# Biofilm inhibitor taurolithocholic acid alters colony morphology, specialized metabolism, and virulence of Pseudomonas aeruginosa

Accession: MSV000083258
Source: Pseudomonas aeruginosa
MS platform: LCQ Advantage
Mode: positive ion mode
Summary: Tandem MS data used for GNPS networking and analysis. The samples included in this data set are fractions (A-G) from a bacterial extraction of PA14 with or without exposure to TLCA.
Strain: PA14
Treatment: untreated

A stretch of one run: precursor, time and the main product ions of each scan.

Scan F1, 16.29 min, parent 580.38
mz,intensity
247.75,21
273.28,24
286.45,39
288.89,31
330.77,45
339.26,47
359.63,34
366.21,35
372.57,52
377.64,76
384.37,45
398.08,100
399.73,19
449.56,29
492.23,65
495.16,27
497.15,71
504.40,27
506.32,26
512.49,26
544.92,25
547.70,25
549.26,49
557.24,59
562.53,32
564.73,47
574.71,56
580.34,51

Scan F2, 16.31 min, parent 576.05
mz,intensity
174.61,50
193.35,22
217.71,29
218.64,32
221.81,35
230.52,44
234.58,25
270.84,29
292.31,23
301.30,39
347.06,68
357.93,64
376.04,30
470.94,27
512.68,31
515.08,22
516.91,21
520.32,43
525.24,32
531.75,21
544.76,58
547.46,25
548.13,70
559.25,44
563.53,21
570.46,72
574.43,40
576.16,100

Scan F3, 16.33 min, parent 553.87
mz,intensity
176.70,45
197.58,25
268.92,21
286.74,40
325.73,40
349.55,19
357.61,20
366.09,24
407.50,85
412.94,23
414.93,67
416.49,28
432.78,19
455.92,22
476.52,46
486.15,20
494.06,54
510.34,22
518.35,31
521.16,48
530.25,32
535.04,29
535.91,31
537.06,78
544.74,100
548.37,43
549.15,42
553.98,78

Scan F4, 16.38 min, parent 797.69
mz,intensity
410.93,8
450.75,6
538.92,12
657.39,5
724.81,2
733.45,9
750.69,19
765.17,15
767.56,15
778.31,9
787.22,2
790.77,14
792.17,24
797.64,100

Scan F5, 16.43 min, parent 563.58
mz,intensity
203.61,16
281.86,25
296.41,17
306.87,20
324.36,14
327.27,30
367.20,15
376.70,20
386.60,45
387.72,18
399.52,9
403.54,32
451.94,59
474.70,24
476.31,14
481.01,20
482.69,30
489.04,20
493.20,14
500.82,13
507.77,21
530.18,10
532.03,21
534.87,56
552.01,17
558.55,24
559.43,10
563.88,100

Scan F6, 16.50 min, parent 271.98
mz,intensity
271.07,36
272.10,100

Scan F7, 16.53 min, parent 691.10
mz,intensity
237.47,16
247.62,27
258.18,9
260.79,21
386.79,65
404.44,22
410.47,11
423.33,21
434.08,47
447.48,11
454.41,12
456.75,16
484.05,26
511.79,38
513.15,15
533.83,22
598.74,49
619.05,11
633.66,22
661.01,100
664.81,20
672.97,70
675.22,46
684.78,61
691.18,95

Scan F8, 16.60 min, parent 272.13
mz,intensity
271.11,35
272.10,100

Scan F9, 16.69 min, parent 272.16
mz,intensity
270.53,1
272.11,100

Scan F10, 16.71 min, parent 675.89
mz,intensity
292.86,6
295.89,20
348.09,25
386.33,27
388.60,12
412.26,44
416.14,20
458.39,100
476.22,19
479.81,26
499.45,5
506.71,6
540.99,15
548.82,9
557.07,29
611.08,12
629.22,29
649.62,36
676.04,35

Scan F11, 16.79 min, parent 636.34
mz,intensity
216.40,4
290.11,3
375.12,13
457.23,2
519.08,14
520.18,2
569.10,10
590.28,2
594.72,4
595.35,7
608.17,3
618.27,2
636.03,100
636.71,5

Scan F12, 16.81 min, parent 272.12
mz,intensity
254.99,1
272.10,100

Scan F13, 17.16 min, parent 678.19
mz,intensity
295.65,8
368.20,15
394.37,29
445.58,26
517.79,5
525.73,31
598.48,12
600.25,23
620.09,10
673.20,66
678.04,100

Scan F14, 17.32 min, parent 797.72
mz,intensity
469.81,64
580.42,63
676.10,100
764.61,22
765.66,31
768.88,24
779.17,25

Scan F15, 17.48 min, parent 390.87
mz,intensity
112.68,5
148.85,100
162.77,3
166.01,4
166.65,52
180.65,4
258.61,1
259.51,4
260.42,20
278.59,80

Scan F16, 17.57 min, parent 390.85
mz,intensity
111.76,2
112.60,4
148.86,100
149.47,1
163.00,2
165.87,1
166.62,50
180.66,5
257.47,1
259.86,6
260.48,12
277.68,3
278.63,78
329.76,1
391.17,1

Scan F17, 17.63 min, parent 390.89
mz,intensity
112.44,4
148.27,4
148.87,100
162.95,2
165.60,1
166.61,59
180.46,3
228.42,1
255.53,2
259.09,3
260.35,21
276.79,1
277.91,6
278.64,90

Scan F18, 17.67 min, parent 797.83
mz,intensity
424.03,47
500.38,84
608.05,62
664.77,21
668.88,38
682.10,36
753.92,100
762.24,28
783.92,36

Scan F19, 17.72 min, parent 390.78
mz,intensity
112.50,4
148.85,100
162.84,1
166.64,50
180.73,2
257.22,1
258.45,2
260.23,20
277.95,6
278.63,74

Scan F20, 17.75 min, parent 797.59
mz,intensity
369.53,47
390.84,22
483.98,18
668.00,32
669.25,31
681.25,7
705.87,4
718.67,66
729.19,10
761.44,54
772.08,21
795.98,100

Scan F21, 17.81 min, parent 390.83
mz,intensity
112.66,3
148.84,100
162.77,2
166.63,57
180.54,3
259.45,3
260.33,18
277.75,2
278.61,93
390.51,2

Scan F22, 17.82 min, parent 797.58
mz,intensity
278.32,7
323.29,5
425.91,5
505.08,4
518.50,5
621.70,3
651.39,6
686.09,11
710.69,27
761.83,9
769.32,6
784.36,9
797.32,100

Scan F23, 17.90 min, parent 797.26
mz,intensity
391.63,100
396.30,26
438.83,81
470.36,23
568.18,65
638.22,43
705.08,9
740.14,15
752.01,35
760.80,77
792.83,35
797.18,60

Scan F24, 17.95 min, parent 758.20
mz,intensity
264.96,4
266.91,14
268.90,4
280.78,16
282.06,9
282.67,5
295.17,3
297.31,9
298.43,100
312.57,14
340.61,3
344.55,2
358.38,24
377.98,5
414.79,11
428.65,49
502.71,76
534.41,4
546.78,2
611.41,10
628.21,3
635.20,3
643.52,4
646.03,3
725.78,2
728.75,3
740.36,2
758.43,4

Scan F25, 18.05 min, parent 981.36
mz,intensity
412.14,19
428.85,23
504.79,6
563.69,35
604.22,25
823.85,3
834.76,36
872.52,49
903.64,27
905.43,14
946.02,29
950.21,23
959.90,100
981.46,11

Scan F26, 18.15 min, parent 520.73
mz,intensity
282.50,18
337.74,25
347.93,36
349.73,83
360.73,95
374.28,17
392.51,36
394.03,31
394.67,15
422.39,12
436.38,63
448.66,81
456.52,97
473.81,60
475.00,34
478.03,36
489.23,62
491.88,100
496.73,98
501.89,62
502.79,85
511.86,51
520.86,29

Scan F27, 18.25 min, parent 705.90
mz,intensity
266.13,11
414.78,19
490.73,100
495.70,17
517.15,52
520.81,91
568.28,16
569.02,37
588.82,7
630.80,15
668.89,14
672.53,3
685.55,21

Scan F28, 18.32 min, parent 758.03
mz,intensity
266.72,13
268.58,2
280.91,20
282.50,13
285.89,4
294.71,3
296.25,7
297.18,3
298.43,100
312.37,19
326.90,2
338.97,2
344.40,6
354.76,7
358.32,25
372.53,8
405.47,4
414.76,5
428.70,34
460.54,2
502.69,72
518.28,7
588.14,3
656.46,3
703.82,2
745.32,4
750.90,5
757.90,9

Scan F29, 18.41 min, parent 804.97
mz,intensity
356.80,1
412.41,5
413.04,45
413.99,100
508.21,3
527.36,2
658.68,1
671.89,3
759.16,2
787.09,2
789.96,2

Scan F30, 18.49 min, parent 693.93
mz,intensity
238.34,73
288.35,50
379.31,84
428.80,39
497.68,22
566.76,51
665.59,100
678.25,20

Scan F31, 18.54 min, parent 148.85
mz,intensity
72.15,7
102.30,6
115.73,12
116.54,100
118.62,4
129.62,6
133.46,3
134.40,96
148.66,100

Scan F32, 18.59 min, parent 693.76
mz,intensity
235.17,20
519.04,29
561.09,13
601.76,56
612.84,48
630.75,31
661.18,27
676.26,10
684.70,10
694.12,100

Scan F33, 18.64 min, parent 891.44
mz,intensity
412.75,30
472.37,26
503.96,9
534.97,11
552.70,9
554.57,19
597.83,21
598.56,24
604.02,14
606.86,56
696.36,100
700.30,48
724.43,22
728.33,20
744.36,14
761.28,11
762.73,26
801.00,65
811.86,21
830.04,10
836.27,33
844.60,50
845.72,18
873.42,9
875.09,13
885.05,35
889.92,52
891.31,86

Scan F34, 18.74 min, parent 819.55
mz,intensity
477.99,26
485.89,48
546.94,43
550.93,24
570.37,100
581.20,24
588.43,39
668.14,32
685.08,5
711.00,17
755.81,29
761.67,11
773.15,14
781.34,16
782.34,7
788.75,6
789.46,9
790.28,13
798.63,7
803.05,27
809.01,20

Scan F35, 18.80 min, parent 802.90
mz,intensity
511.18,16
575.15,85
606.81,61
616.06,66
655.96,14
684.97,73
701.73,49
717.08,74
738.93,100
739.97,62
749.72,61
756.79,35
763.60,18
764.96,9
769.65,37
770.68,10
772.16,24
803.20,54

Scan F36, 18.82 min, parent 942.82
mz,intensity
300.59,8
359.98,12
437.13,8
552.93,76
564.25,23
570.31,65
579.59,11
583.91,35
584.67,38
595.76,9
604.76,12
612.32,19
618.34,13
624.60,9
632.60,9
699.18,12
736.28,8
788.41,15
796.97,100
838.31,8
857.40,12
883.32,24
911.16,10
912.47,9
920.35,8
921.90,12
941.28,77
942.51,57

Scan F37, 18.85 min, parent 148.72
mz,intensity
101.93,2
115.10,2
116.49,100
117.14,1
120.58,4
129.79,3
130.66,3
133.86,5
134.47,27
148.72,35

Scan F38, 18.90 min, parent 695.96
mz,intensity
261.59,39
400.96,61
525.01,25
622.44,100
651.53,47
675.27,6
690.53,63
696.30,77

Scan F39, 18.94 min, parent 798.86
mz,intensity
269.02,4
386.82,7
543.00,8
619.45,2
650.84,12
669.67,7
725.57,26
798.57,100

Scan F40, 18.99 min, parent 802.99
mz,intensity
413.97,19
573.67,43
574.99,21
612.05,10
632.14,6
657.08,15
669.54,16
674.95,4
687.10,20
729.19,32
738.99,100
756.05,37
761.78,73
763.43,15
767.35,5
784.94,6
803.13,90

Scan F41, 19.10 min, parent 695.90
mz,intensity
366.26,29
437.05,29
481.19,23
490.96,88
495.68,30
548.78,100
571.80,41
645.24,20
654.19,17
670.92,27
696.16,17

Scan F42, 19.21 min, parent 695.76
mz,intensity
222.81,32
224.73,16
397.31,58
465.78,32
523.37,58
549.00,43
549.78,11
569.06,22
611.22,29
677.71,12
679.51,100

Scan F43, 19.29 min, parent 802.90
mz,intensity
442.37,30
492.84,17
638.24,22
651.88,25
655.92,96
659.09,16
687.44,11
703.50,17
716.74,88
721.01,12
729.14,31
738.98,100
739.62,22
755.64,63
770.95,12
802.98,60

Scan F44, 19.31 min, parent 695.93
mz,intensity
326.79,60
336.51,97
484.72,63
501.80,39
523.86,100
549.93,12
584.06,17
596.79,12
638.39,84
660.66,37
667.90,27
677.14,60
696.10,56

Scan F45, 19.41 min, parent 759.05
mz,intensity
264.81,5
266.81,11
267.53,4
280.92,18
282.25,11
296.82,11
297.49,3
298.45,99
299.52,23
312.51,13
313.41,3
355.03,5
358.42,21
373.61,3
387.18,4
414.56,8
428.69,65
429.72,7
444.51,9
502.66,100
503.75,38
563.14,7
568.11,3
578.51,14
685.40,7
724.59,3
740.49,6
759.26,8

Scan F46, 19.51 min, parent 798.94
mz,intensity
527.05,17
537.06,100
583.02,20
594.87,48
614.69,5
617.54,32
618.16,12
632.42,25
639.90,14
652.55,99
654.40,9
693.16,36
703.53,19
713.09,28
726.24,29
739.07,56
748.78,34
760.62,12
778.64,7
781.08,11
782.43,18
784.59,7
799.20,78

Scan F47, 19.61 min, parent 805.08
mz,intensity
264.49,4
352.84,1
353.76,3
413.04,100
413.98,78
491.29,5
493.64,4
517.77,8
546.94,2
571.62,5
576.13,5
590.97,36
592.16,7
594.75,4
607.98,3
646.86,2
658.16,3
709.62,2
766.07,3
769.94,4
786.95,31
805.09,26

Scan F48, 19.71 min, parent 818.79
mz,intensity
232.85,7
477.15,18
493.57,10
518.27,10
554.40,70
562.55,13
637.10,37
652.02,59
652.63,9
663.95,51
671.66,19
674.64,43
682.92,30
688.73,40
702.93,6
724.77,10
728.62,21
767.85,56
769.08,15
773.00,9
775.13,33
782.89,55
786.75,32
794.61,36
800.74,100
802.18,8
811.12,50
813.12,43

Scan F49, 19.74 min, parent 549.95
mz,intensity
188.24,6
198.71,6
216.62,7
219.56,2
271.08,2
307.67,3
326.30,2
332.96,3
353.65,14
386.67,100
396.44,5
400.73,2
421.82,12
438.76,4
469.57,2
481.98,4
492.75,7
497.00,6
498.30,13
500.58,4
503.91,3
504.55,7
512.50,12
514.54,5
519.96,7
530.40,3
532.83,11
549.87,11

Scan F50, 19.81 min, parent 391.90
mz,intensity
112.63,7
148.23,2
148.86,90
149.75,1
162.83,2
166.64,44
180.55,2
251.26,1
258.68,1
259.67,9
260.46,38
261.40,1
277.96,5
278.65,100
279.73,2
373.01,1

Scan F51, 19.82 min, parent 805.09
mz,intensity
301.62,4
339.80,1
366.65,6
412.37,13
413.00,100
414.09,91
443.03,4
474.96,2
491.39,5
546.49,3
591.02,37
591.83,8
608.86,8
677.33,2
685.32,7
690.66,2
696.73,2
702.36,6
754.77,2
766.17,3
768.36,5
772.15,4
773.19,1
786.97,31
805.42,5
